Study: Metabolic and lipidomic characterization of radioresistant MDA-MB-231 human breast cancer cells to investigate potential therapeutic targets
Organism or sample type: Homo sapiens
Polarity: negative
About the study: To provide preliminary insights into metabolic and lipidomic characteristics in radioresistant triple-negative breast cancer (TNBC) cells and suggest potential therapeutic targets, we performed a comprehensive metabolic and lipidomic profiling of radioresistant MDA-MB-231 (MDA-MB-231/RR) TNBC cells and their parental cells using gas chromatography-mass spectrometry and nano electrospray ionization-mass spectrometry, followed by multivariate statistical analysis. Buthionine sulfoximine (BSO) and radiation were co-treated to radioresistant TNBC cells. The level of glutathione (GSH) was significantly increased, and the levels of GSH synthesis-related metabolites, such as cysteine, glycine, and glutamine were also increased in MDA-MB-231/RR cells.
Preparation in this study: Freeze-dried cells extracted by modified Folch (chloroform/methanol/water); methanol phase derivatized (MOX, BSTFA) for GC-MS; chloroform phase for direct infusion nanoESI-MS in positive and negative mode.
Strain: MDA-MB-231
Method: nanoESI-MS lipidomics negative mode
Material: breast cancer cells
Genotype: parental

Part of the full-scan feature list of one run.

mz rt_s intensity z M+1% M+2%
746.6 51 2.7e3 - - -
776.8 51 2.7e3 - - -
590.6 51 2.5e3 - - -
849.6 51 2.4e3 - - -
568.1 51 6.2e3 - - -
836.6 51 4.8e3 - - -
576.2 51 4.1e3 - - -
819.4 51 4.0e3 - - -
757.6 51 3.9e3 - - -
627.3 51 2.6e3 1 62 -
610.2 51 6.8e3 - - -
761.5 51 5.8e3 - - -
551.7 51 2.4e3 - - -
511.1 51 5.9e3 - - -
790.4 51 5.0e3 - - -
889.6 51 3.3e3 1 71 -
1042.8 51 2.6e3 - - -
621.3 51 2.5e3 - - -
612.5 51 4.5e3 - - -
600.0 51 3.4e3 - - -
812.6 51 3.4e3 - - -
579.1 51 3.3e3 - - -
1044.4 51 2.6e3 - - -
774.8 51 2.4e3 - - -
596.1 52 5.4e3 - - -
719.7 52 4.2e3 - - -
809.1 52 4.2e3 - - -
750.6 52 3.0e3 1 67 -
617.4 52 3.0e3 - - -
857.6 52 2.5e3 - - -
601.0 52 2.4e3 - - -
759.6 52 5.7e3 - - -
589.2 52 4.5e3 - - -
595.5 52 4.5e3 - - -
810.3 52 3.7e3 - - -
484.1 52 3.0e3 - - -
772.7 52 2.5e3 - - -
1068.1 52 2.4e3 - - -
718.6 52 5.3e3 - - -
616.0 52 5.3e3 - - -
805.4 52 4.1e3 - - -
1012.6 52 3.1e3 - - -
577.0 52 2.8e3 - - -
640.4 52 2.7e3 - - -
777.5 52 2.5e3 - - -
806.4 52 4.3e3 - - -
1069.1 52 2.9e3 - - -
1089.1 52 2.6e3 - - -
634.1 52 2.6e3 - - -
1062.1 52 2.5e3 - - -
764.6 52 2.4e3 - - -
861.6 52 4.6e3 - - -
861.8 52 4.4e3 - - -
631.3 52 2.6e3 - - -
785.1 52 6.5e3 - - -
611.1 52 6.3e3 - - -
610.1 52 6.3e3 - - -
593.1 52 3.5e3 - - -
837.5 52 3.1e3 - - -
766.6 52 2.8e3 - - -
1041.9 52 2.6e3 - - -
622.2 52 2.4e3 - - -
789.5 52 6.7e3 - - -
864.6 52 4.0e3 - - -
810.3 52 3.7e3 - - -
615.1 52 3.2e3 - - -
1014.6 52 3.1e3 - - -
550.5 52 2.9e3 - - -
579.2 52 2.7e3 - - -
626.2 52 2.5e3 - - -
589.7 52 2.5e3 - - -
617.4 52 2.4e3 - - -
511.2 52 6.0e3 - - -
558.6 52 6.0e3 - - -
539.6 52 3.7e3 - - -
835.3 52 3.4e3 - - -
883.5 52 3.3e3 - - -
845.3 52 2.4e3 - - -
508.8 53 5.9e3 - - -
596.4 53 5.5e3 - - -
836.6 53 5.1e3 - - -
582.0 53 4.0e3 - - -
567.6 53 3.6e3 - - -
889.8 53 3.5e3 - - -
722.6 53 3.1e3 - - -
864.6 53 4.4e3 1 62 -
805.5 53 4.1e3 - - -
775.6 53 4.0e3 - - -
549.1 53 3.3e3 - - -
750.6 53 2.4e3 - - -
606.7 53 4.6e3 - - -
818.6 53 4.4e3 - - -
510.1 53 4.2e3 - - -
640.0 53 3.3e3 - - -
812.2 53 3.0e3 - - -
1085.9 53 2.8e3 1 65 -
630.1 53 2.7e3 - - -
598.4 53 2.6e3 - - -
761.2 53 6.2e3 - - -
566.9 53 4.4e3 - - -
861.7 53 4.2e3 - - -
590.3 53 3.4e3 - - -
582.4 53 6.4e3 - - -
606.9 53 6.1e3 - - -
588.0 53 6.1e3 - - -
789.1 53 5.1e3 - - -
888.6 53 4.4e3 - - -
550.3 53 3.8e3 - - -
834.4 53 3.8e3 - - -
831.3 53 3.1e3 - - -
1064.7 53 3.0e3 - - -
540.4 53 2.7e3 - - -
820.5 53 2.5e3 - - -
538.1 53 6.7e3 - - -
591.3 53 3.8e3 - - -
617.8 53 2.6e3 - - -
749.6 54 3.3e3 - - -
618.2 54 3.1e3 - - -
1037.6 54 2.8e3 - - -
1065.1 54 2.6e3 - - -
773.6 54 2.5e3 - - -
594.9 54 5.6e3 - - -
776.6 54 3.6e3 - - -
1085.9 54 2.4e3 1 99 -
886.6 54 6.6e3 - - -
762.4 54 3.5e3 - - -
791.4 54 3.5e3 - - -
580.1 54 3.4e3 - - -
581.2 54 3.3e3 - - -
792.5 54 3.3e3 - - -
1065.4 54 3.3e3 - - -
722.6 54 2.9e3 - - -
1041.7 54 2.9e3 1 79 -
622.8 54 2.8e3 - - -
838.6 54 2.7e3 - - -
1063.3 54 2.5e3 - - -
511.3 54 5.6e3 - - -
612.2 54 5.0e3 - - -
568.4 54 4.0e3 - - -
913.7 54 2.4e3 - - -
566.3 54 6.8e3 - - -
538.3 54 5.6e3 - - -
591.9 54 3.7e3 - - -
580.4 54 3.6e3 - - -
721.6 54 2.8e3 - - -
810.1 54 3.6e3 - - -
812.5 54 3.1e3 - - -
631.0 54 3.1e3 - - -
598.1 54 3.0e3 - - -
569.3 54 3.0e3 - - -
804.7 54 2.7e3 - - -
762.6 54 2.7e3 - - -
558.6 54 6.7e3 - - -
540.1 54 4.2e3 - - -
548.9 54 2.8e3 - - -
634.7 54 2.7e3 - - -
580.9 54 2.6e3 - - -
883.6 54 2.6e3 1 79 -
578.1 54 5.0e3 - - -
594.9 54 4.5e3 - - -
819.6 54 3.9e3 - - -
791.4 54 2.6e3 - - -
863.6 55 6.8e3 1 55 -
595.2 55 6.4e3 - - -
509.1 55 6.4e3 - - -
567.4 55 4.6e3 - - -
566.9 55 4.3e3 - - -
863.3 55 4.2e3 - - -
577.1 55 3.1e3 - - -
831.8 55 3.0e3 - - -
750.6 55 3.0e3 1 48 -
596.3 55 5.4e3 - - -
790.4 55 5.2e3 - - -
634.1 55 2.7e3 - - -
1014.6 55 2.6e3 - - -
861.6 55 5.2e3 - - -
789.7 55 4.8e3 - - -
861.5 55 4.0e3 - - -
1062.6 55 3.3e3 - - -
1038.5 55 3.2e3 1 97 -
600.2 55 2.8e3 - - -
635.1 55 2.6e3 - - -
718.7 55 5.9e3 1 68 -
835.6 55 5.8e3 - - -
613.1 55 5.1e3 - - -
607.4 55 4.7e3 - - -
820.5 55 3.0e3 1 74 -
569.1 55 2.8e3 - - -
1042.5 55 2.8e3 1 75 -
511.0 55 5.8e3 - - -
592.7 55 2.9e3 - - -
1088.4 55 2.4e3 - - -
806.6 55 3.9e3 - - -
1040.3 55 3.7e3 - - -
833.2 55 3.4e3 - - -
622.4 55 2.6e3 - - -
626.3 55 2.4e3 1 51 -
836.3 55 4.1e3 - - -
590.1 55 3.8e3 - - -
862.6 55 3.5e3 - - -
